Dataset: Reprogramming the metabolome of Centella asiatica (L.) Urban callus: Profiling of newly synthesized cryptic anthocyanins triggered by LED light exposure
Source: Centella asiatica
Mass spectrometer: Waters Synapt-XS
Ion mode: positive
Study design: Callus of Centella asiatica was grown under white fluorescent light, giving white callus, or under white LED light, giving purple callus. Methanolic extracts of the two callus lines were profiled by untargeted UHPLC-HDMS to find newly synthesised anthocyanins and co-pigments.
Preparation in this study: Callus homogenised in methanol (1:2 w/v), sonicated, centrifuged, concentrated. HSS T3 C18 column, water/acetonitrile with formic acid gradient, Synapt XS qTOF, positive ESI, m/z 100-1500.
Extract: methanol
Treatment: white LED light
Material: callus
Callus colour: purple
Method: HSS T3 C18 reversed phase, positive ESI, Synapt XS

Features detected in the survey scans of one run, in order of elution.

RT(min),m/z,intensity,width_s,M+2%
15.24,709.535,2.7e2,4,-
15.25,431.294,2.2e2,9,-
15.25,171.164,4.5e2,7,-
15.25,355.316,2.4e2,2,-
15.26,342.129,4.1e2,12,-
15.26,360.271,2.5e2,2,-
15.26,327.101,4.5e2,3,-
15.26,283.285,4.2e2,7,-
15.26,280.118,3.2e2,13,-
15.26,301.097,2.3e2,10,-
15.26,471.285,3.3e2,6,-
15.26,267.292,2.5e2,3,-
15.26,355.317,2.1e2,5,-
15.27,267.288,2.9e2,4,-
15.27,677.436,2.5e2,2,-
15.27,599.547,2.4e2,3,-
15.28,166.111,5.3e2,11,-
15.28,538.366,2.4e2,2,-
15.28,677.424,2.3e2,3,-
15.29,543.321,3.8e2,2,-
15.29,436.386,2.5e2,4,-
15.29,217.121,3.2e2,7,-
15.30,280.115,2.4e2,3,-
15.30,229.158,3.8e2,2,-
15.30,471.289,2.9e2,2,-
15.30,301.092,2.4e2,2,-
15.30,498.406,7.5e2,10,-
15.30,281.268,3.3e2,5,-
15.31,599.541,3.0e2,5,-
15.31,293.233,3.9e2,2,-
15.31,297.262,3.2e2,4,-
15.31,709.540,2.3e2,2,-
15.32,187.141,4.5e2,14,-
15.32,158.109,2.3e2,7,-
15.32,230.157,2.9e2,2,-
15.33,283.287,3.0e2,2,-
15.33,733.548,2.5e2,4,-
15.33,217.124,2.4e2,3,-
15.33,301.096,2.9e2,5,-
15.33,337.254,2.4e2,2,-
15.34,297.266,4.0e2,3,-
15.34,457.364,2.6e2,3,-
15.34,360.273,2.6e2,6,-
15.34,454.327,5.6e2,2,-
15.34,575.545,4.2e2,3,-
15.34,499.416,2.2e2,6,-
15.34,319.249,5.3e2,14,-
15.34,267.193,3.0e2,3,-
15.35,404.331,3.2e2,2,-
15.35,330.121,2.7e2,2,-
15.35,492.393,2.6e2,3,-
15.36,382.289,3.8e2,2,-
15.36,448.360,3.7e2,2,-
15.36,514.374,3.4e2,3,-
15.36,426.316,6.8e2,3,-
15.36,470.342,5.8e2,2,-
15.37,174.141,4.5e2,14,-
15.37,199.196,4.0e2,17,-
15.37,711.552,2.4e2,6,-
15.37,457.376,2.4e2,4,-
15.37,471.291,2.1e2,7,-
15.38,496.383,2.8e2,2,-
15.38,279.250,2.8e2,2,-
15.38,577.556,2.3e2,3,-
15.39,205.157,3.0e2,2,-
15.39,338.259,2.3e2,1,-
15.40,267.289,2.5e2,9,-
15.40,187.140,3.6e2,2,-
15.40,217.122,3.6e2,6,-
15.40,733.528,3.0e2,3,-
15.40,480.347,3.3e2,2,-
15.40,224.148,3.0e2,5,-
15.40,599.550,2.8e2,2,-
15.40,337.258,2.8e2,5,-
15.41,279.255,2.3e2,1,-
15.41,297.265,3.3e2,9,-
15.41,313.260,2.5e2,4,-
15.42,599.559,2.6e2,1,-
15.42,599.542,2.8e2,2,-
15.43,276.216,3.2e2,1,-
15.43,577.563,2.3e2,4,-
15.44,225.151,3.4e2,9,-
15.44,539.366,4.9e2,2,-
15.44,301.096,3.0e2,1,-
15.45,296.254,2.2e2,2,-
15.45,539.358,6.4e2,3,-
15.45,317.234,2.2e2,1,-
15.45,355.313,3.7e2,4,-
15.46,230.159,4.3e2,9,-
15.47,242.304,3.7e2,8,-
15.47,355.305,2.5e2,2,-
15.48,711.546,3.2e2,8,-
15.48,709.533,3.7e2,16,-
15.48,158.109,3.5e2,5,-
15.48,217.126,2.4e2,1,-
15.49,281.269,3.3e2,8,-
15.50,577.575,2.1e2,2,-
15.50,576.552,2.3e2,9,-
15.51,339.212,4.1e2,1,-
15.51,498.412,3.8e2,2,-
